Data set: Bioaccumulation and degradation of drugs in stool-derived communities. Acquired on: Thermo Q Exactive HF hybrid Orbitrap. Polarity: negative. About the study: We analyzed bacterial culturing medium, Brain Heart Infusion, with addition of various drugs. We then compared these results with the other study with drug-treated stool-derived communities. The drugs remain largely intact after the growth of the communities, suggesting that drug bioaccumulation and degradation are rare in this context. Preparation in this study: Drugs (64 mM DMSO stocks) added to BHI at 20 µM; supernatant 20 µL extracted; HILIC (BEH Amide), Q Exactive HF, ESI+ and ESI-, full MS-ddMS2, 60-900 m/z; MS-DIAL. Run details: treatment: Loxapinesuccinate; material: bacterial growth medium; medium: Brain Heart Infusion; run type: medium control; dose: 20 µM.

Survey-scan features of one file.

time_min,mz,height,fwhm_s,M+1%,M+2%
0.81,197.056,3.2e5,3,-,-
0.81,232.028,2.4e5,4,-,-
0.81,154.050,2.2e5,7,-,-
0.81,413.209,1.9e5,4,-,-
0.81,221.056,1.9e5,4,-,-
0.81,439.257,1.8e5,6,-,-
0.81,232.081,1.7e5,6,-,-
0.81,187.061,1.4e5,6,-,-
0.82,480.172,9.6e5,3,21,-
0.82,151.006,9.0e5,5,-,-
0.82,374.144,8.9e5,4,21,-
0.82,257.078,3.0e5,6,-,-
0.82,372.183,2.9e5,2,-,-
0.82,184.079,2.8e5,2,-,-
0.82,157.014,2.7e5,4,-,-
0.82,538.294,2.0e5,3,-,-
0.82,196.097,2.0e5,5,-,-
0.82,246.044,1.8e5,5,-,-
0.82,228.087,1.7e5,11,-,-
0.82,98.948,1.6e5,4,-,-
0.82,272.114,1.6e5,7,-,-
0.82,179.038,1.6e5,7,-,-
0.82,94.029,1.5e5,3,-,-
0.82,179.034,1.5e5,10,-,-
0.82,129.038,1.4e5,8,-,-
0.82,313.032,1.4e5,3,-,-
0.82,216.087,1.4e6,8,-,-
0.82,301.141,9.2e5,6,-,-
0.82,112.016,6.7e5,3,-,-
0.82,425.209,4.3e5,5,-,-
0.82,194.045,4.3e5,7,-,-
0.82,102.019,3.3e5,6,-,-
0.82,182.028,3.3e5,10,-,-
0.82,149.024,2.4e5,5,-,-
0.82,171.029,2.2e5,8,-,-
0.82,212.056,1.8e5,5,-,-
0.82,285.146,1.7e5,5,-,-
0.82,315.922,1.6e5,7,-,-
0.82,218.997,1.6e5,5,-,-
0.82,72.774,1.5e5,3,-,-
0.82,156.996,1.4e5,6,-,-
0.82,154.087,1.4e5,2,-,-
0.83,231.077,1.0e6,6,-,-
0.83,342.203,1.0e6,6,23,-
0.83,243.135,7.5e5,6,-,-
0.83,283.130,7.3e5,12,-,-
0.83,357.167,4.1e5,5,-,-
0.83,256.950,3.4e5,3,-,-
0.83,424.225,3.2e5,3,-,-
0.83,456.195,2.1e5,2,-,-
0.83,230.067,1.8e5,3,-,-
0.83,127.997,1.8e5,5,-,-
0.83,172.991,1.7e5,4,-,-
0.83,155.001,1.6e5,5,-,-
0.83,193.053,1.5e5,6,-,-
0.83,331.023,1.4e5,5,-,-
0.83,72.775,1.4e5,3,-,-
0.83,108.045,1.4e5,10,-,-
0.83,125.024,1.3e5,7,-,-
0.84,229.119,1.4e6,6,12,-
0.84,425.173,7.0e5,3,21,-
0.84,254.067,6.8e5,3,-,-
0.84,257.067,5.6e5,6,-,-
0.84,246.991,3.8e5,3,-,-
0.84,200.056,3.7e5,3,-,-
0.84,248.060,3.6e5,5,-,-
0.84,217.065,2.8e5,4,-,-
0.84,148.043,2.7e5,8,-,-
0.84,298.177,2.5e5,7,-,-
0.84,467.081,2.3e5,4,-,-
0.84,247.109,2.2e5,4,-,-
0.84,290.107,2.1e5,4,-,-
0.84,410.210,2.0e5,5,-,-
0.84,316.120,1.8e5,3,-,-
0.84,173.926,1.7e5,8,-,-
0.84,286.177,1.7e5,5,-,-
0.84,446.292,1.7e5,5,-,-
0.84,297.109,1.7e5,5,-,-
0.84,417.200,1.6e5,6,-,-
0.84,215.054,1.6e5,2,-,-
0.84,361.096,1.5e5,5,-,-
0.84,321.110,1.4e5,7,-,-
0.84,381.116,1.4e5,2,-,-
0.84,321.146,1.4e5,4,-,-
0.84,397.120,1.4e5,2,-,-
0.84,194.996,6.3e5,7,-,-
0.84,253.083,5.0e5,4,-,-
0.84,186.077,4.6e5,5,-,-
0.84,303.099,2.9e5,7,-,-
0.84,199.072,2.4e5,5,-,-
0.84,274.130,2.1e5,10,-,-
0.84,335.127,1.8e5,8,-,-
0.84,391.024,1.6e5,5,-,-
0.84,173.002,1.5e5,10,-,-
0.85,332.059,7.7e5,5,-,-
0.85,277.060,7.5e5,6,-,-
0.85,389.052,6.0e5,5,-,-
0.85,262.096,3.8e5,5,-,-
0.85,215.067,2.8e5,3,-,-
0.85,432.145,2.7e5,2,-,-
0.85,264.094,1.7e5,3,-,-
0.85,304.048,1.6e5,7,-,-
0.85,273.146,1.4e5,4,-,-
0.85,168.030,1.4e5,5,-,-
0.85,278.109,1.3e5,6,-,-
0.85,188.073,1.3e5,3,-,-
0.86,325.120,1.3e6,4,20,-
0.86,296.082,4.6e5,5,-,-
0.86,288.109,3.8e5,5,-,-
0.86,334.056,2.3e5,4,-,-
0.86,168.066,2.1e5,7,-,-
0.86,80.964,2.1e5,7,-,-
0.86,432.181,2.0e5,3,-,-
0.86,391.184,1.7e5,5,-,-
0.86,308.081,1.4e5,5,-,-
0.86,160.935,1.4e5,5,-,-
0.87,134.046,1.0e6,5,-,-
0.87,143.034,7.3e5,5,-,-
0.87,114.019,7.0e5,4,-,-
0.87,538.210,6.9e5,3,30,-
0.87,182.045,5.6e5,8,-,-
0.87,129.019,5.0e5,4,-,-
0.87,79.956,2.4e5,4,-,-
0.87,237.088,2.4e5,4,-,-
0.87,143.045,2.3e5,5,-,-
0.87,601.159,2.2e5,4,-,-
0.87,325.044,2.0e5,6,-,-
0.87,105.016,1.9e5,3,-,-
0.87,261.108,1.7e5,4,-,-
0.87,359.078,1.6e5,5,-,-
0.87,272.104,1.0e6,5,20,-
0.87,272.125,9.3e5,5,17,-
0.87,276.112,3.8e5,9,-,-
0.87,301.083,3.0e5,5,34,-
0.87,135.010,2.5e5,6,-,-
0.87,239.997,2.0e5,6,-,-
0.87,89.004,1.8e5,4,-,-
0.87,306.110,1.7e5,5,-,-
0.88,241.083,1.5e6,5,12,19
0.88,468.247,1.1e6,5,24,-
0.88,318.110,9.2e5,5,23,-
0.88,341.044,9.0e5,4,15,-
0.88,173.062,3.9e5,5,-,-
0.88,75.008,3.3e5,5,-,-
0.88,567.247,2.1e5,2,-,-
0.88,99.044,1.9e5,4,-,-
0.89,483.212,7.9e5,4,25,-
0.89,355.076,3.8e5,4,-,-
0.89,127.039,3.2e5,6,-,-
0.89,304.079,3.2e5,6,-,-
0.89,80.964,2.7e5,2,-,-
0.89,279.057,2.5e5,5,-,-
0.89,169.014,1.7e5,3,-,-
0.89,275.104,1.1e6,5,-,-
0.89,309.109,1.1e6,6,-,-
0.89,169.061,9.9e5,5,-,-
0.89,286.141,8.5e5,7,-,-
0.89,514.231,5.4e5,4,34,-
0.89,197.129,5.0e5,5,-,-
0.89,277.096,4.4e5,6,-,-
0.89,271.040,1.8e5,9,-,-
0.90,260.104,1.1e6,6,-,-
0.90,242.117,4.2e5,6,-,-
0.90,248.077,2.7e5,5,-,-
0.90,79.956,2.6e5,3,-,-
0.90,181.061,2.2e5,4,-,-
0.90,204.088,2.0e5,4,-,-
0.90,779.294,1.5e5,2,-,-
0.91,186.040,1.1e6,7,-,-
0.91,219.077,6.8e5,6,-,-
0.91,60.279,5.5e5,5,-,-
0.91,60.280,5.1e5,6,-,-
0.91,147.099,3.9e5,2,-,-
0.91,171.946,3.3e5,4,-,-
0.91,477.246,2.5e5,2,-,-
0.91,169.098,2.2e5,4,-,-
0.91,172.007,2.1e5,3,-,-
0.91,264.037,1.8e5,3,-,-
0.91,461.204,1.5e5,2,-,-
0.91,482.262,8.3e5,4,-,-
0.91,505.230,8.0e5,5,32,-
0.91,385.070,5.2e5,3,-,-
0.91,181.098,3.7e5,5,-,-
0.91,386.114,3.0e5,2,-,-
0.91,386.157,2.7e5,5,-,-
0.91,213.124,2.5e5,4,-,-
0.91,485.252,2.4e5,3,-,-
0.91,235.072,1.8e5,3,-,-
0.91,238.049,1.7e5,2,-,-
0.91,279.093,1.6e5,4,-,-
0.92,198.077,1.5e6,4,12,-
0.92,190.076,6.4e5,3,-,-
0.92,245.984,5.2e5,5,-,-
0.92,271.095,4.9e5,3,-,-
0.92,140.035,4.3e5,9,-,-
0.92,247.099,4.2e5,4,-,-
0.92,161.026,3.2e5,2,-,-
0.92,273.092,2.7e5,3,-,-
0.92,502.231,2.5e5,4,-,-
0.92,305.023,1.8e5,6,-,-
0.93,115.020,1.3e6,4,-,-
0.93,181.050,1.1e6,5,-,-
0.93,135.026,5.8e5,2,-,-
0.93,80.964,4.6e5,2,-,-
0.93,114.024,4.3e5,4,-,-
0.93,157.011,4.3e5,4,-,-
0.93,128.071,4.0e5,9,-,-
0.93,318.137,3.9e5,2,-,-
0.93,362.136,3.4e5,2,-,-
0.93,182.118,3.3e5,10,-,-
0.93,175.024,3.0e5,3,-,-
0.93,99.008,1.5e6,2,-,-
0.93,353.135,1.3e6,3,-,-
0.93,172.061,1.3e6,7,-,-
0.93,232.975,1.2e6,3,-,-
0.93,201.038,1.2e6,2,-,-
0.93,460.230,6.7e5,3,-,-
0.93,156.030,6.3e5,3,-,-
0.93,263.104,6.2e5,7,-,-
0.93,245.085,5.5e5,4,-,-
0.93,415.220,5.1e5,4,-,-
0.93,223.020,3.2e5,7,-,-
0.93,269.114,3.0e5,11,-,-
0.93,201.088,1.9e5,3,-,-
0.93,155.034,1.5e5,3,-,-
0.94,330.167,1.5e6,3,-,-
0.94,354.204,1.4e6,13,-,-
0.94,186.045,1.4e6,3,-,-
0.94,179.056,1.3e6,4,-,-
0.94,173.045,1.2e6,9,-,-
0.94,281.099,1.1e6,3,-,-
0.94,366.177,9.7e5,4,-,-
0.94,254.080,9.1e5,4,-,-
0.94,202.072,8.5e5,8,-,-
0.94,316.151,8.5e5,3,-,-
0.94,308.135,6.8e5,2,-,-
0.94,94.994,6.7e5,4,-,-
0.94,263.125,6.7e5,4,-,-
0.94,287.125,5.9e5,15,-,-
0.94,282.128,4.9e5,7,-,-
0.94,152.986,4.8e5,6,-,-
0.94,363.141,4.5e5,2,-,-
0.94,278.981,4.4e5,2,-,-
0.94,241.011,4.3e5,9,-,-
0.94,350.138,4.3e5,7,-,-
0.94,231.967,4.1e5,2,-,-
0.94,211.008,4.1e5,11,-,-
0.94,88.040,3.8e5,7,-,-
0.94,323.007,3.7e5,2,-,-
0.94,276.055,3.5e5,8,-,-
0.94,144.959,3.5e5,4,-,-
0.94,279.018,3.1e5,3,-,-
0.94,198.023,2.9e5,4,-,-
0.94,337.030,2.1e5,3,-,-
0.95,332.096,8.8e5,2,-,-
0.95,89.260,7.0e5,3,-,-
0.95,135.970,6.6e5,12,-,-
0.95,88.788,6.3e5,3,-,-
0.95,160.061,6.2e5,4,-,-
0.95,71.013,4.9e5,4,-,-
0.95,210.016,4.8e5,18,-,-
0.95,92.995,4.2e5,7,-,-
0.95,191.014,3.3e5,4,-,-
0.95,258.008,2.9e5,7,-,-
0.95,87.008,1.1e6,6,-,-
0.95,316.121,1.0e6,3,-,-
0.95,290.034,9.5e5,4,-,-
0.95,144.991,7.1e5,5,-,-
0.95,159.029,6.3e5,11,-,-
0.95,302.065,5.7e5,3,-,-
0.95,229.033,5.7e5,2,-,-
0.95,99.925,5.5e5,7,-,-
0.95,273.017,3.8e5,5,-,-
0.95,274.120,3.6e5,4,-,-
0.95,315.125,2.9e5,3,-,-
0.95,241.974,2.8e5,3,-,-
0.96,260.970,1.2e6,4,-,-
0.96,392.204,8.3e5,5,-,-
0.97,256.077,3.8e5,3,-,-
0.97,345.039,2.9e5,4,-,-
0.98,206.915,3.2e5,4,-,-
0.98,122.975,3.1e5,5,-,-
0.98,117.375,1.1e6,4,-,-
0.98,98.024,9.1e5,3,-,-
0.98,235.046,6.7e5,5,-,-
0.98,176.998,4.8e5,7,-,-
0.98,244.119,3.3e5,6,-,-
0.99,116.664,1.1e6,5,-,-
0.99,117.998,7.8e5,5,-,-
0.99,165.022,6.3e5,14,-,-
0.99,355.207,4.1e5,8,-,-
0.99,260.023,4.1e5,3,-,-
0.99,265.093,4.0e5,5,-,-
0.99,356.048,2.9e5,5,-,-
1.00,220.065,8.5e5,8,-,-
1.00,446.214,3.4e5,5,-,-
1.00,245.084,3.3e5,2,-,-
1.00,271.963,4.2e5,5,-,-
1.00,114.055,3.7e5,12,-,-
1.00,112.983,3.6e5,3,-,-
1.00,236.089,3.3e5,3,-,-
1.00,412.122,2.1e5,4,-,-
1.01,343.151,1.3e6,9,-,-
1.01,409.246,1.1e6,17,35,-
1.01,347.194,7.7e5,4,-,-
1.01,472.230,6.3e5,5,-,-
1.01,209.069,5.3e5,5,-,-
1.01,257.947,4.6e5,9,-,-
1.01,135.026,3.3e5,5,-,-
1.01,209.004,3.2e5,8,-,-
1.01,226.108,1.9e5,8,-,-
1.02,231.012,7.0e5,8,-,-
1.02,390.180,5.2e5,9,-,-
1.02,341.088,4.5e5,6,-,-
1.02,258.031,3.7e5,2,-,-
1.02,128.931,7.8e5,7,-,-
1.02,449.204,3.7e5,2,-,-
1.02,345.094,3.6e5,5,-,-
1.02,426.244,3.0e5,6,-,-
1.02,179.997,2.6e5,5,-,-
1.03,458.214,3.6e5,3,-,-
1.04,117.375,6.1e5,2,-,-
1.04,227.067,3.0e5,4,-,-
1.04,263.044,2.5e5,4,-,-
1.04,165.019,2.4e5,4,-,-
1.04,185.006,2.4e5,5,-,-
1.05,152.035,5.2e5,7,-,-
1.05,273.073,5.0e5,6,-,-
1.05,116.998,3.6e5,2,-,-
1.05,397.034,2.5e5,4,-,-
1.05,231.068,1.8e5,4,-,-
1.06,226.072,1.3e6,7,-,-
1.06,425.241,1.2e6,11,-,-
1.06,399.189,8.1e5,4,27,-
1.06,466.231,2.9e5,2,-,-
1.06,344.155,2.3e5,4,-,-
1.06,261.065,2.3e5,4,-,-
1.06,122.975,2.3e5,26,-,-
1.06,433.176,2.3e5,3,-,-
1.06,507.153,2.2e5,3,-,-
1.06,271.021,2.0e5,6,-,-
1.06,337.030,2.0e5,6,-,-
1.06,229.033,1.5e5,6,-,-
1.06,137.035,1.4e5,9,-,-
1.07,501.200,6.1e5,3,32,-
1.07,276.107,5.5e5,5,-,-
1.07,365.097,3.8e5,4,-,-
1.07,566.284,3.1e5,4,-,-
1.07,473.166,2.9e5,3,-,-
1.07,453.163,2.6e5,2,-,-
1.07,187.941,2.6e5,11,-,-
1.07,146.027,1.8e5,4,-,-
1.07,212.038,1.7e5,3,-,-
1.07,121.999,1.4e5,3,-,-
1.07,470.172,5.7e5,4,29,-
1.07,165.066,4.8e5,4,-,-
1.07,325.013,3.5e5,5,-,-
1.07,293.076,3.2e5,5,-,-
1.07,273.017,3.0e5,6,-,-
1.07,315.120,2.9e5,5,-,-
1.07,153.066,2.2e5,6,-,-
1.07,320.099,2.2e5,7,-,-
1.07,439.256,2.1e5,4,-,-
1.07,200.092,2.0e5,3,-,-
1.07,428.167,1.9e5,5,-,-
1.07,257.006,1.8e5,4,-,-
1.07,535.187,1.8e5,3,-,-
1.07,162.839,1.7e5,10,-,-
1.07,229.952,1.7e5,6,-,-
1.07,243.044,1.5e5,5,-,-
1.07,173.003,1.4e5,2,-,-
1.07,125.035,1.4e5,5,-,-
1.08,181.098,6.6e5,5,-,-
1.08,226.085,5.0e5,5,-,-
1.08,193.995,2.4e5,8,-,-
1.08,438.200,1.9e5,3,-,-
1.08,192.023,1.7e5,7,-,-
1.08,272.162,1.5e5,7,-,-
1.08,233.084,1.5e5,4,-,-
1.08,504.160,1.5e5,5,-,-
1.08,235.003,1.5e5,5,-,-
1.09,519.159,7.6e5,4,30,-
1.09,212.104,7.4e5,8,-,-
1.09,160.841,2.1e5,12,-,-
1.09,191.056,1.8e5,7,-,-
1.09,232.932,1.8e5,8,-,-
1.09,226.995,1.8e5,36,-,-
1.09,253.083,1.6e5,4,-,-
1.09,290.082,1.6e5,5,-,-
1.09,335.034,1.3e5,3,-,-
1.09,244.076,1.5e6,6,-,-
1.09,89.009,1.1e6,3,-,-
1.09,143.034,2.2e5,7,-,-
1.09,167.082,1.6e5,6,-,-
1.09,64.769,1.5e5,5,-,-
1.09,111.008,1.5e5,3,-,-
1.09,226.040,1.4e5,3,-,-
1.10,148.062,8.9e5,6,14,-
1.10,202.108,7.9e5,7,10,-
1.10,225.029,5.8e5,2,-,-
